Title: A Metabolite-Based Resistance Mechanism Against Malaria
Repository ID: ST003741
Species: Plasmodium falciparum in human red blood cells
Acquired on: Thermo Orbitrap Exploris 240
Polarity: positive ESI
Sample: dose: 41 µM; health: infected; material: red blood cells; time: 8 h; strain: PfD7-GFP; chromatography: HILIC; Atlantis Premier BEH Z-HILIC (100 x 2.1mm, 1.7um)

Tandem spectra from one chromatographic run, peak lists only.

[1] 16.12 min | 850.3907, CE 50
(599.4706, 665)
(756.9581, 716)
(767.4489, 807)
(847.9573, 999)

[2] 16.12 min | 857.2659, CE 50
(913.6990, 999)
(1288.1559, 756)
(2115.2139, 925)

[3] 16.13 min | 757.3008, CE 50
(467.1888, 413)
(553.3182, 281)
(554.3057, 379)
(636.8469, 317)
(654.3580, 999)
(726.3885, 338)
(749.4324, 337)

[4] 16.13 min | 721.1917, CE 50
(719.7588, 970)
(773.6856, 801)
(805.9114, 735)
(1064.5922, 999)
(1802.5311, 831)

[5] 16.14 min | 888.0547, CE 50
(110.0708, 999)
(120.0811, 559)
(129.1025, 486)
(233.7440, 185)

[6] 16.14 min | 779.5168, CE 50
(779.6075, 999)
(2281.7583, 632)
(2969.5325, 679)

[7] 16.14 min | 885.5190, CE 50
(472.7504, 943)
(531.4046, 862)
(763.4009, 999)

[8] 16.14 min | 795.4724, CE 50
(84.0808, 502)
(110.0711, 999)
(120.0819, 455)
(237.8381, 339)
(741.2670, 431)

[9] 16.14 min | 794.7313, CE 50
(84.0805, 604)
(86.0962, 598)
(90.1213, 525)
(110.0717, 999)
(165.8291, 487)
(265.9059, 584)
(344.3860, 527)
(380.9529, 600)

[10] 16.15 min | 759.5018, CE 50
(654.3618, 999)
(757.3535, 978)
(757.9575, 871)

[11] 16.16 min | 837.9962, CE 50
(110.0712, 999)
(129.1022, 342)
(138.3172, 259)
(228.4271, 383)
(339.5815, 274)
(545.5745, 298)

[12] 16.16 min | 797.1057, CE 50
(467.1890, 421)
(538.2257, 382)
(553.3096, 565)
(654.3583, 999)
(655.3611, 448)
(749.4367, 396)
(767.4421, 864)
(768.4429, 544)
(772.4255, 399)
(772.9233, 408)

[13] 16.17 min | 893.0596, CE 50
(473.1824, 328)
(654.3580, 724)
(655.3674, 366)
(767.4373, 999)
(866.5118, 438)

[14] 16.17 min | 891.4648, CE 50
(467.1886, 454)
(524.2466, 501)
(553.3091, 547)
(637.3394, 456)
(654.3624, 962)
(655.3590, 527)
(749.4456, 663)
(767.4438, 999)
(768.4589, 471)
(795.4272, 445)

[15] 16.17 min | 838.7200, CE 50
(95.0605, 132)
(110.0709, 999)
(120.0807, 386)
(129.1024, 258)

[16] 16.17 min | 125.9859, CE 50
(70.9109, 553)
(84.9598, 978)
(87.8922, 741)
(108.0443, 999)
(116.0665, 579)

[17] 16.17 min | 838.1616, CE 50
(110.0713, 999)
(120.0815, 473)
(260.0256, 392)
(623.1422, 360)

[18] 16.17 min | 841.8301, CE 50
(467.1909, 401)
(553.3102, 495)
(612.3781, 303)
(637.3269, 379)
(654.3522, 768)
(655.3666, 427)
(749.4386, 289)
(767.4373, 999)
(772.4258, 331)
(820.4824, 407)

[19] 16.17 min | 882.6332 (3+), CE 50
(197.1286, 587)
(209.1014, 738)
(213.0859, 999)
(240.1355, 660)
(276.4196, 615)
(438.7282, 570)
(448.4145, 571)

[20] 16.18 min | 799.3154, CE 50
(424.6184, 527)
(467.1891, 592)
(538.2234, 522)
(637.3267, 495)
(654.3651, 999)
(767.4526, 889)
(772.4260, 939)

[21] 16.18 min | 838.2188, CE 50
(99.1057, 273)
(110.0715, 999)
(129.1025, 430)
(488.3351, 267)

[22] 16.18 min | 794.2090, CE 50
(84.0804, 462)
(110.0714, 999)
(132.0323, 390)
(471.9967, 435)
(505.2816, 393)
(609.2695, 455)
(702.7811, 430)
(717.2539, 430)

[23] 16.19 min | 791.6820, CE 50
(86.0963, 999)
(88.9887, 808)
(110.0708, 932)
(461.5418, 786)
(723.5002, 992)

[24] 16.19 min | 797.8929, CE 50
(445.2104, 571)
(654.3593, 890)
(767.4462, 999)
(795.4100, 619)

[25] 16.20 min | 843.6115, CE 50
(654.3525, 824)
(655.3646, 416)
(767.4398, 999)
(772.4393, 486)
(841.4504, 827)

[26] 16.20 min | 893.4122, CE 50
(400.1617, 529)
(441.1924, 581)
(467.1882, 489)
(520.5047, 460)
(654.3605, 999)
(655.3557, 542)
(702.0023, 584)
(767.4408, 954)
(877.9998, 648)
(891.3638, 600)

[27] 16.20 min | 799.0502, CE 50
(412.2088, 489)
(467.1897, 683)
(508.2931, 487)
(654.3622, 999)
(655.3611, 576)
(728.9061, 718)
(767.4391, 719)
(793.8268, 778)

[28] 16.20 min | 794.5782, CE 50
(84.0807, 858)
(110.0715, 999)
(118.8618, 523)
(118.9396, 510)
(207.9451, 549)
(233.0536, 663)
(555.6092, 595)
(754.4134, 544)

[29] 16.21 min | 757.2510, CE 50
(467.1925, 290)
(538.2174, 260)
(553.3116, 493)
(621.3446, 323)
(636.8475, 487)
(637.3196, 281)
(654.3599, 999)
(655.3605, 296)
(693.3730, 281)
(726.3876, 360)

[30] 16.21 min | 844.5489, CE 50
(439.8951, 624)
(553.3096, 617)
(654.3590, 749)
(682.4216, 612)
(700.1329, 611)
(767.4407, 999)
(768.4451, 853)

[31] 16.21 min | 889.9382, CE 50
(400.1656, 564)
(553.3078, 556)
(554.2997, 293)
(607.3564, 295)
(654.3610, 988)
(655.3544, 408)
(749.4391, 338)
(767.4458, 999)
(772.4254, 466)
(866.5047, 480)

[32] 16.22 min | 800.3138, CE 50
(642.7839, 999)

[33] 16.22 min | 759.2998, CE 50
(467.1783, 631)
(654.3568, 999)
(660.6201, 649)

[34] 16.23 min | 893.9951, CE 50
(407.2155, 728)
(546.2532, 999)
(553.3197, 814)
(637.3139, 800)
(654.3649, 798)
(655.3653, 890)
(767.4521, 902)
(773.4195, 849)

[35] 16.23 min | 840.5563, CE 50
(400.1673, 398)
(484.2859, 241)
(538.2319, 226)
(553.3110, 407)
(637.3250, 324)
(654.3622, 999)
(656.3666, 254)
(750.4171, 266)
(767.4455, 843)
(768.4471, 339)

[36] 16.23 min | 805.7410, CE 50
(481.2624, 993)
(583.3994, 999)

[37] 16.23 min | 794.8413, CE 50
(573.9238, 999)

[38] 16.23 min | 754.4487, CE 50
(334.3063, 949)
(345.9103, 969)
(418.0035, 910)
(553.9329, 999)

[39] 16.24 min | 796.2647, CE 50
(566.0225, 999)

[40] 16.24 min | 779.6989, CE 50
(492.6002, 880)
(510.8245, 971)
(532.4987, 938)
(574.0298, 999)

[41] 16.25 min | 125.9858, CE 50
(62.0492, 426)
(84.9599, 999)
(108.0442, 742)

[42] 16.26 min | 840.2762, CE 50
(468.0421, 999)
(649.3176, 867)

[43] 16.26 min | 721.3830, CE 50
(494.2666, 767)
(654.3596, 999)

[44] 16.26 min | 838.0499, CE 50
(110.0713, 999)
(126.9042, 260)
(129.1022, 313)
(220.2624, 305)
(274.9218, 345)
(745.9816, 283)

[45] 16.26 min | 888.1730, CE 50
(93.6452, 165)
(110.0710, 999)
(110.7573, 136)
(120.0812, 326)
(129.1021, 292)
(166.5600, 140)

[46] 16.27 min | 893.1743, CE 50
(467.1887, 573)
(553.3118, 783)
(603.8472, 382)
(654.3613, 938)
(655.3609, 999)
(688.3795, 453)
(767.4507, 922)
(843.9855, 507)

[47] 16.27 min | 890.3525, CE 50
(524.2479, 323)
(553.3104, 425)
(637.3329, 306)
(654.3580, 850)
(655.3621, 309)
(749.4420, 402)
(767.4400, 999)
(768.4453, 395)
(820.4911, 304)
(866.5105, 335)

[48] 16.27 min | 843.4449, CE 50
(553.3092, 486)
(608.3443, 494)
(654.3592, 999)
(655.3636, 559)
(767.4446, 983)
(772.9312, 571)

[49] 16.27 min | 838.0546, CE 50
(110.0714, 999)
(120.0805, 361)
(129.1017, 451)
(148.9325, 303)
(197.9122, 250)
(434.9455, 255)
(451.8404, 264)
(546.4503, 273)
(558.3271, 260)
(660.5540, 261)

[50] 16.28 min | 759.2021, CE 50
(468.9416, 722)
(759.2081, 999)

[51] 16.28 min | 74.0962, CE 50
(52.3585, 999)

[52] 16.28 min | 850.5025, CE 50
(507.0865, 999)

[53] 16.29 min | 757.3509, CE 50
(466.2802, 291)
(554.2878, 312)
(577.8237, 279)
(607.3391, 303)
(621.3432, 367)
(623.3434, 319)
(627.3359, 319)
(654.3569, 999)
(757.3579, 467)

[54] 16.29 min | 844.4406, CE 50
(555.9433, 849)
(654.3593, 998)
(768.4443, 999)

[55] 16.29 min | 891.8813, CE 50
(473.6871, 514)
(487.7562, 479)
(654.3583, 999)
(767.4475, 955)
(785.4376, 557)
(866.5165, 793)
(870.4623, 653)

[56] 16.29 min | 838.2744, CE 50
(110.0713, 999)
(120.0813, 465)
(129.1028, 326)
(213.0852, 269)
(323.7346, 368)
(346.3770, 349)

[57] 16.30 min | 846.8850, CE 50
(441.1864, 783)
(524.2432, 816)
(812.8126, 828)
(844.3781, 999)

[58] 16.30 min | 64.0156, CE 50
(47.3253, 999)
(58.5435, 989)

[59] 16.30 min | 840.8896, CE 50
(524.2432, 271)
(553.3093, 437)
(654.3561, 999)
(749.4409, 298)
(767.4448, 859)
(768.4402, 310)
(772.4252, 430)
(772.9272, 265)
(795.4069, 265)
(820.4868, 312)

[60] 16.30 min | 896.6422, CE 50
(524.2595, 544)
(553.3149, 798)
(675.6865, 543)
(767.4339, 798)
(894.6888, 999)

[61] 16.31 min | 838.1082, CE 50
(110.0713, 999)
(120.0812, 880)
(171.1465, 516)

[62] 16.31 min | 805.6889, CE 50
(451.2792, 999)

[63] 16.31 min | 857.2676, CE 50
(410.6552, 779)
(568.8187, 999)
(632.8128, 792)

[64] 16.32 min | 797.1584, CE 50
(466.2750, 323)
(467.1889, 466)
(524.2512, 393)
(538.2266, 353)
(553.3086, 646)
(654.3591, 999)
(655.3572, 370)
(749.4423, 327)
(767.4394, 981)
(768.4422, 478)

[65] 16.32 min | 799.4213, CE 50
(595.6068, 363)
(636.8476, 505)
(654.3575, 861)
(709.4039, 339)
(767.4491, 999)
(772.9302, 579)
(773.4267, 392)
(799.4202, 450)

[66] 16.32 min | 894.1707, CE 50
(553.3110, 727)
(654.3672, 899)
(767.4506, 807)
(842.9585, 738)
(856.4232, 834)
(866.5151, 999)

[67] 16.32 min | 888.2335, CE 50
(93.4456, 196)
(94.3774, 186)
(110.0712, 999)
(120.0808, 670)
(129.1025, 307)
(228.4389, 202)

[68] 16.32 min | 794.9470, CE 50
(94.8731, 763)
(110.0707, 999)
(124.0031, 671)
(179.9488, 759)
(186.1697, 670)
(193.8092, 835)
(431.9260, 753)

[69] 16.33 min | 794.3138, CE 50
(110.0717, 999)
(248.8241, 902)
(285.6889, 710)
(786.3983, 742)

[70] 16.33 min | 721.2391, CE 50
(542.9223, 838)
(654.3517, 999)
(685.3591, 831)

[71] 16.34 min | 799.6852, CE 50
(428.7412, 396)
(513.0842, 391)
(637.3268, 423)
(654.3561, 999)
(711.3885, 605)
(767.4444, 620)
(790.6642, 487)

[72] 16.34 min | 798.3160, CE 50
(654.3640, 999)

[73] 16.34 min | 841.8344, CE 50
(467.1906, 496)
(524.2504, 388)
(553.3101, 640)
(637.3334, 436)
(654.3561, 958)
(655.3569, 526)
(767.4385, 999)
(768.4413, 402)
(772.4247, 390)
(820.4836, 441)

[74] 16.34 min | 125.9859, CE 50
(47.9663, 572)
(84.9598, 999)
(92.0287, 714)
(108.0446, 642)

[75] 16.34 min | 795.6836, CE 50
(84.0808, 605)
(86.0963, 496)
(93.0442, 274)
(110.0713, 999)
(136.0751, 291)
(282.1377, 277)
(596.0798, 270)
(670.5891, 297)

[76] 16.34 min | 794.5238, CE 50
(84.0805, 999)
(110.0714, 975)
(110.2635, 589)
(124.5849, 711)
(156.1497, 652)
(357.5061, 700)

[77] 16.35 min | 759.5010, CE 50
(536.3041, 609)
(553.3099, 632)
(654.3615, 999)

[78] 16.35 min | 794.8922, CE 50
(84.0808, 999)
(86.0962, 696)
(124.4833, 635)
(396.8812, 713)
(456.6055, 568)

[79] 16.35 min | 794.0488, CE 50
(110.0716, 999)
(126.0144, 587)
(156.8074, 628)
(199.9938, 677)
(330.2274, 585)
(557.7253, 768)
(649.8220, 690)

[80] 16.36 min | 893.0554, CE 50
(413.0639, 282)
(496.1642, 288)
(521.5781, 314)
(563.8120, 317)
(589.5336, 350)
(654.3597, 851)
(655.3580, 402)
(767.4481, 999)

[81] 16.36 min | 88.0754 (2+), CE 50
(43.0178, 302)
(45.1014, 117)
(61.9381, 115)
(67.2952, 99)
(70.0650, 599)
(80.3679, 115)
(88.0756, 999)

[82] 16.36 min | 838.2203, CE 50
(94.8533, 362)
(110.0712, 999)
(129.1024, 609)
(139.5814, 412)
(224.3642, 376)
(701.4208, 431)

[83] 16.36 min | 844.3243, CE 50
(654.3552, 552)
(655.3654, 511)
(663.3552, 456)
(685.3331, 454)
(767.4470, 999)
(772.3994, 490)
(789.3974, 545)
(833.8250, 905)

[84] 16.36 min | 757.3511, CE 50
(449.2502, 335)
(508.3066, 302)
(553.3095, 587)
(637.3453, 357)
(654.3575, 999)

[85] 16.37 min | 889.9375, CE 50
(400.1619, 385)
(467.1879, 476)
(524.2487, 322)
(553.3094, 346)
(654.3594, 999)
(749.4358, 322)
(767.4476, 767)
(795.4187, 341)
(820.4834, 442)
(866.5182, 384)

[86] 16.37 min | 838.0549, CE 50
(110.0714, 999)
(120.0809, 392)
(318.0073, 243)
(658.3206, 225)

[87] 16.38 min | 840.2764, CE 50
(837.9425, 999)

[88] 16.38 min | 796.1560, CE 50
(561.3970, 974)
(767.4492, 999)

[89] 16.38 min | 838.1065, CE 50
(90.2121, 558)
(108.4449, 396)
(110.0707, 999)
(165.0119, 382)
(228.4209, 670)

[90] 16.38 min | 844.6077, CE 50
(563.1077, 344)
(573.3113, 368)
(654.3575, 411)
(710.3997, 451)
(767.4468, 999)
(839.5464, 545)

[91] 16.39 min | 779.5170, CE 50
(532.6578, 698)
(761.7537, 999)

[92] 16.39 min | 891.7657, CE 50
(485.5122, 444)
(627.3198, 495)
(654.3517, 699)
(655.3530, 449)
(767.4481, 999)
(768.4393, 859)
(822.5024, 457)

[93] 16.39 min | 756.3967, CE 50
(749.8553, 999)

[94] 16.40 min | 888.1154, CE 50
(853.1010, 999)

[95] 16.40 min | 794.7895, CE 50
(110.0713, 999)
(120.0806, 909)
(171.9749, 793)
(196.0624, 881)
(284.2437, 770)
(616.2886, 843)

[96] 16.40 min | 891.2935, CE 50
(467.1895, 425)
(484.2874, 349)
(553.3087, 599)
(554.2935, 443)
(654.3569, 977)
(749.4424, 415)
(767.4396, 999)
(768.4399, 505)
(866.5010, 332)
(867.5034, 359)

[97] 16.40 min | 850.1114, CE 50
(1012.8536, 999)
(1104.7015, 842)

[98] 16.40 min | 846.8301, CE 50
(583.9082, 581)
(621.6454, 601)
(693.3604, 756)
(767.4481, 999)

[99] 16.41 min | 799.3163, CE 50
(484.2815, 372)
(503.2585, 383)
(654.3604, 999)
(708.3562, 392)
(728.4109, 461)
(738.1699, 394)
(767.4447, 605)

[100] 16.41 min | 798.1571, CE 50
(767.4364, 999)
